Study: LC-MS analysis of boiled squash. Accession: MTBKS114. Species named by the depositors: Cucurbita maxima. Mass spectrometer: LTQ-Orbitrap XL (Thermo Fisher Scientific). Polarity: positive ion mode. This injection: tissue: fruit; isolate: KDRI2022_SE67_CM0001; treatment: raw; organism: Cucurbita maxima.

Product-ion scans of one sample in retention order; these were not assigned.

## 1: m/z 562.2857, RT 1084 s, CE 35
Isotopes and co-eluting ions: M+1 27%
mass_to_charge = np.array([243.0515, 301.1957, 318.2665, 318.9000, 329.0378, 347.0827, 364.4124, 365.0699, 382.0417, 382.9160, 400.2183, 465.7816, 474.9505, 475.8964, 498.4315, 506.2468, 519.2838, 533.7339, 543.4097, 544.2110, 548.9847, 549.7443])
int = np.array([66, 129, 43, 252, 144, 261, 231, 1000, 113, 459, 49, 77, 501, 59, 44, 43, 51, 130, 81, 42, 77, 48])

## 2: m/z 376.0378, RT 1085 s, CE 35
mass_to_charge = np.array([307.9539, 308.9072])
int = np.array([1000, 61])

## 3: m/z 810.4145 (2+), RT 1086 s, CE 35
mass_to_charge = np.array([308.1802, 538.2359, 666.1119, 671.4031, 680.0287, 681.0005, 722.3743, 723.0992, 727.6971, 735.7617, 736.3929, 737.0530, 787.8588, 788.5685, 792.7856, 793.4020, 794.1109, 994.4487, 1065.4119, 1066.4106, 1164.4653, 1165.5048, 1166.5420, 1221.4950, 1222.5562])
int = np.array([49, 43, 251, 47, 885, 135, 153, 147, 91, 63, 1000, 881, 165, 152, 57, 77, 48, 62, 137, 93, 296, 183, 67, 162, 92])

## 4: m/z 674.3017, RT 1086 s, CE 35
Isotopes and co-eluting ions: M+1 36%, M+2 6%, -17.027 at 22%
mass_to_charge = np.array([223.2708, 233.1076, 267.1926, 285.0958, 308.8369, 313.1336, 331.0406, 441.1201, 458.9631, 476.7109, 492.9971, 494.4678, 495.1280, 510.5601, 620.6865, 638.6997, 656.5752, 657.4448])
int = np.array([49, 51, 90, 226, 54, 517, 532, 50, 489, 209, 96, 469, 1000, 316, 41, 125, 514, 59])

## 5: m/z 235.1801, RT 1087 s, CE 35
mass_to_charge = np.array([86.0634, 87.0516])
int = np.array([1000, 56])

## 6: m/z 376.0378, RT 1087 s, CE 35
mass_to_charge = np.array([307.9732, 308.9929])
int = np.array([1000, 68])

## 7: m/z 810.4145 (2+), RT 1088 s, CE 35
mass_to_charge = np.array([665.9329, 666.6165, 679.7565, 680.5320, 722.5925, 727.6819, 736.1345, 736.7372, 787.9100, 788.6103, 793.6609, 1065.4609, 1066.4825, 1164.5083, 1165.5374, 1221.5236, 1222.5709])
int = np.array([85, 50, 321, 303, 149, 53, 68, 1000, 116, 82, 71, 87, 42, 196, 102, 86, 51])

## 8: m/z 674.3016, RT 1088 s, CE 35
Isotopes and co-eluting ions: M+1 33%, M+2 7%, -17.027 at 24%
mass_to_charge = np.array([267.1389, 285.0920, 313.0214, 331.0594, 440.2054, 441.0933, 458.2034, 458.9346, 476.4648, 477.1850, 492.7534, 494.1141, 494.9629, 510.7530, 638.6064, 655.6396, 656.6608])
int = np.array([127, 87, 415, 493, 42, 80, 178, 336, 170, 115, 137, 137, 1000, 301, 112, 53, 298])

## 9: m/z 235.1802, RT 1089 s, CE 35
mass_to_charge = np.array([86.0183, 87.0621])
int = np.array([1000, 48])

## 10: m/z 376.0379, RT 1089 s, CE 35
mass_to_charge = np.array([307.9342, 308.9696])
int = np.array([1000, 74])

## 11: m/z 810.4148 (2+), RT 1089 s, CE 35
mass_to_charge = np.array([308.2059, 666.0511, 666.9926, 671.4084, 679.4765, 680.1072, 680.9293, 722.4020, 723.1214, 727.7094, 736.3417, 737.0920, 788.2316, 793.2012, 794.0589, 994.3332, 1065.4241, 1066.4968, 1164.5649, 1165.5205, 1166.4988, 1221.5465, 1222.5137])
int = np.array([41, 220, 64, 42, 85, 786, 126, 161, 107, 73, 1000, 882, 293, 133, 70, 79, 122, 75, 312, 187, 42, 141, 80])

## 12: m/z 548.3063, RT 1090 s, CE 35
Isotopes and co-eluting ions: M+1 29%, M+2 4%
mass_to_charge = np.array([271.2065, 297.0631, 315.2001, 333.1652, 351.1182, 515.1139, 531.1736])
int = np.array([76, 43, 105, 487, 1000, 56, 218])

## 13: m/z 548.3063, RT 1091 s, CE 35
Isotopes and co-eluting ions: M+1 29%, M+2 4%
mass_to_charge = np.array([271.2145, 305.2962, 315.1629, 333.1160, 351.0955, 368.8434])
int = np.array([55, 50, 89, 377, 1000, 157])

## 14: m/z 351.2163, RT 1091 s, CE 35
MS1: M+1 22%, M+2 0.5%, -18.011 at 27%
mass_to_charge = np.array([287.1636, 305.1229, 333.0574])
int = np.array([54, 62, 1000])

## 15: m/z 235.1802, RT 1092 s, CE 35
mass_to_charge = np.array([86.0618, 87.1582])
int = np.array([1000, 58])

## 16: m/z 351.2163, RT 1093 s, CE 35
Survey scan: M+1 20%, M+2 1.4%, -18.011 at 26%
mass_to_charge = np.array([287.1406, 305.0545, 333.0381])
int = np.array([42, 60, 1000])

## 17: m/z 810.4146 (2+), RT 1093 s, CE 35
mass_to_charge = np.array([665.9955, 679.3740, 680.0015, 722.4196, 727.6096, 736.2894, 736.8991, 787.7798, 788.4611, 793.2635, 801.6351, 994.3732, 1065.4050, 1066.4761, 1164.4714, 1165.5500, 1221.5304, 1222.5450])
int = np.array([184, 64, 637, 156, 66, 1000, 293, 152, 101, 96, 109, 60, 140, 45, 328, 108, 147, 49])

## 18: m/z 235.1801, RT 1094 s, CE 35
mass_to_charge = np.array([86.0456, 87.0273])
int = np.array([1000, 61])

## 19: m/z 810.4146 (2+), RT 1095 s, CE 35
mass_to_charge = np.array([666.0783, 679.7892, 680.5168, 722.5882, 727.6488, 736.6136, 737.5181, 787.7786, 788.6478, 793.0526, 793.7618, 994.4506, 1065.3999, 1066.4457, 1164.4629, 1165.4967, 1221.4921, 1222.5480])
int = np.array([136, 301, 291, 155, 44, 1000, 144, 85, 83, 48, 55, 53, 84, 50, 190, 127, 72, 62])

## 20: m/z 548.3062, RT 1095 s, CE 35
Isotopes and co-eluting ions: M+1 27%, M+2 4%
mass_to_charge = np.array([196.8823, 210.8234, 215.1498, 278.1602, 333.0699, 351.1532, 367.9296, 368.7572, 386.2888, 390.6710, 421.1337, 437.9768, 446.2438, 451.7042, 452.4115, 455.0530, 460.0181, 462.7845, 465.4041, 467.1560, 473.8448, 474.4788, 477.7549, 487.4620, 489.3524, 492.7642, 502.3425, 508.9854, 512.2996, 521.8141, 522.7842, 530.2801, 531.1672, 531.8245, 533.6880, 536.3060])
int = np.array([91, 90, 80, 91, 754, 1000, 77, 293, 82, 125, 90, 140, 150, 245, 319, 90, 98, 110, 97, 278, 96, 132, 85, 106, 81, 236, 102, 147, 308, 281, 191, 708, 927, 135, 153, 528])

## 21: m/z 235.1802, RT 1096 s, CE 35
mass_to_charge = np.array([86.0598, 87.1090])
int = np.array([1000, 54])

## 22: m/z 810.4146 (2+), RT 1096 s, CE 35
mass_to_charge = np.array([308.2299, 666.1229, 679.2391, 680.0531, 680.9716, 722.3106, 723.0127, 727.7741, 736.3317, 737.0545, 787.9938, 788.8843, 793.1381, 994.4216, 1065.3931, 1066.4362, 1164.5259, 1165.5084, 1166.4482, 1221.5216, 1222.4570])
int = np.array([59, 210, 40, 837, 128, 106, 156, 89, 1000, 756, 234, 69, 105, 86, 98, 76, 329, 143, 48, 125, 84])

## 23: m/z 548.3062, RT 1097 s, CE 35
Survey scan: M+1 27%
mass_to_charge = np.array([307.9006, 315.3624, 333.0948, 351.3010, 354.7564, 361.2210, 392.0570, 393.4739, 399.8987, 401.0209, 405.1508, 417.9763, 427.1011, 438.8159, 451.9355, 461.1268, 476.4365, 478.0660, 482.3718, 483.9955, 484.6752, 490.5012, 491.4494, 493.6749, 500.3942, 513.4124, 521.8472, 522.6375, 529.8457, 530.5275, 531.3997, 532.0701, 535.7885, 537.6080, 538.9744, 542.0805])
int = np.array([144, 129, 188, 441, 135, 267, 136, 362, 161, 141, 128, 186, 141, 185, 474, 142, 127, 177, 136, 214, 292, 300, 209, 405, 274, 286, 537, 164, 128, 590, 1000, 247, 336, 329, 274, 252])

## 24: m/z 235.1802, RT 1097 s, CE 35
mass_to_charge = np.array([86.0652, 87.1198])
int = np.array([1000, 51])

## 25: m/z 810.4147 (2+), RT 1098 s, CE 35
mass_to_charge = np.array([308.2178, 665.9172, 666.5533, 671.3891, 679.7851, 680.5198, 722.3614, 723.1047, 728.1240, 736.3038, 737.0047, 788.0104, 788.9839, 793.5277, 994.3177, 995.5146, 1065.3962, 1066.4933, 1164.4768, 1165.5708, 1166.4980, 1221.5060, 1222.5195])
int = np.array([47, 131, 125, 52, 495, 541, 160, 137, 81, 1000, 961, 259, 64, 120, 83, 47, 131, 61, 337, 194, 51, 131, 75])

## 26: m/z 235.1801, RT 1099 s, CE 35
mass_to_charge = np.array([86.0571, 87.0345])
int = np.array([1000, 50])

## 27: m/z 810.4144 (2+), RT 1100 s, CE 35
mass_to_charge = np.array([308.2232, 666.0276, 679.8704, 680.5467, 722.6696, 727.7358, 736.3163, 737.1000, 788.1144, 788.9113, 793.1969, 794.0997, 994.4329, 1065.5042, 1066.5320, 1164.5596, 1165.5220, 1166.5084, 1221.5051, 1222.5029])
int = np.array([44, 242, 534, 447, 212, 66, 1000, 824, 271, 55, 111, 68, 67, 110, 69, 277, 159, 52, 155, 79])

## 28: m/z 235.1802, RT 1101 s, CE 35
mass_to_charge = np.array([86.0354, 87.0464])
int = np.array([1000, 52])

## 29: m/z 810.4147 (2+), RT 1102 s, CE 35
mass_to_charge = np.array([308.1865, 666.0717, 666.9534, 680.0125, 681.0070, 722.3699, 723.0618, 728.0303, 736.3080, 737.0610, 787.8636, 788.5236, 792.8065, 793.6088, 994.4409, 1065.3799, 1066.5304, 1164.4541, 1165.5239, 1166.5144, 1221.4708, 1222.5823])
int = np.array([43, 245, 52, 970, 145, 144, 152, 85, 1000, 920, 187, 165, 44, 129, 81, 143, 82, 335, 180, 54, 166, 90])

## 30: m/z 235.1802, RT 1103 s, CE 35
mass_to_charge = np.array([86.0067, 87.1371])
int = np.array([1000, 48])

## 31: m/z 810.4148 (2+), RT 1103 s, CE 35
mass_to_charge = np.array([308.2448, 666.1244, 679.8355, 680.6020, 722.6078, 723.5792, 727.7191, 728.5476, 736.2938, 737.0097, 788.0519, 789.0305, 792.8339, 793.5969, 994.3698, 995.5378, 1065.4657, 1066.5697, 1164.5293, 1165.5841, 1166.6613, 1221.6599, 1222.6123])
int = np.array([50, 266, 636, 478, 277, 57, 114, 63, 923, 1000, 287, 42, 45, 111, 86, 45, 131, 106, 363, 218, 45, 162, 105])

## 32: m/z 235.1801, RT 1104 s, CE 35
mass_to_charge = np.array([86.0646, 87.0685])
int = np.array([1000, 52])

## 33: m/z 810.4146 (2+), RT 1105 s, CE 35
mass_to_charge = np.array([665.8587, 666.5622, 679.9920, 680.9820, 722.3990, 723.0151, 727.6076, 728.4827, 736.3876, 737.0341, 788.1660, 793.5370, 994.4250, 1065.4553, 1066.4196, 1164.5430, 1165.5225, 1166.5471, 1221.4806, 1222.4014])
int = np.array([135, 113, 813, 121, 124, 106, 74, 44, 1000, 741, 235, 110, 94, 155, 70, 306, 166, 45, 141, 97])

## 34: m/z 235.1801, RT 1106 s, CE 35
mass_to_charge = np.array([86.0636, 87.0644])
int = np.array([1000, 58])

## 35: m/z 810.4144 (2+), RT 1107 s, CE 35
mass_to_charge = np.array([666.0690, 679.7880, 680.5230, 722.6375, 723.4298, 727.6442, 736.3343, 737.0889, 787.8218, 788.5889, 793.4197, 994.3931, 1065.4829, 1066.4636, 1164.4314, 1165.5051, 1166.5182, 1221.4980, 1222.4895])
int = np.array([258, 469, 484, 228, 64, 72, 1000, 759, 144, 151, 127, 64, 121, 79, 281, 186, 63, 146, 101])

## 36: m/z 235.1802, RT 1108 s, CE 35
mass_to_charge = np.array([86.0692, 87.0401])
int = np.array([1000, 45])

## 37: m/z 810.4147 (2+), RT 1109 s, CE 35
mass_to_charge = np.array([665.8492, 666.5596, 680.0704, 681.0473, 722.5664, 727.7170, 736.5197, 737.4739, 788.0870, 792.9642, 994.4390, 1065.4756, 1066.4933, 1164.5032, 1165.4553, 1221.4036, 1222.5193])
int = np.array([80, 82, 562, 99, 113, 74, 1000, 161, 147, 54, 43, 87, 45, 192, 110, 85, 64])

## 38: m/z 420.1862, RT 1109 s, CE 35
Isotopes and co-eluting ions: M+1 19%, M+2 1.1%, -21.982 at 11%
mass_to_charge = np.array([127.0807, 144.9559, 157.0984, 160.9987, 162.9158, 175.0567, 187.0133, 205.1204, 217.0743, 222.9938, 235.1004, 241.0485, 252.8883, 258.8882, 270.1609, 270.9621, 276.2436, 277.0606, 288.0836, 295.1039, 384.9327])
int = np.array([51, 185, 70, 43, 142, 57, 78, 176, 191, 85, 73, 149, 227, 592, 75, 221, 51, 230, 81, 1000, 42])

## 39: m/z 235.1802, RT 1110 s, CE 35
mass_to_charge = np.array([86.0685, 87.1262])
int = np.array([1000, 59])

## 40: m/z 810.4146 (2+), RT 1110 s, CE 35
mass_to_charge = np.array([665.9336, 666.5825, 680.0960, 681.0103, 722.5936, 728.0278, 736.6126, 737.4744, 788.1131, 793.5790, 994.4662, 1065.4497, 1066.4296, 1164.5366, 1165.5164, 1221.5284, 1222.6121])
int = np.array([114, 61, 503, 78, 147, 42, 1000, 114, 124, 63, 47, 73, 49, 183, 106, 93, 66])
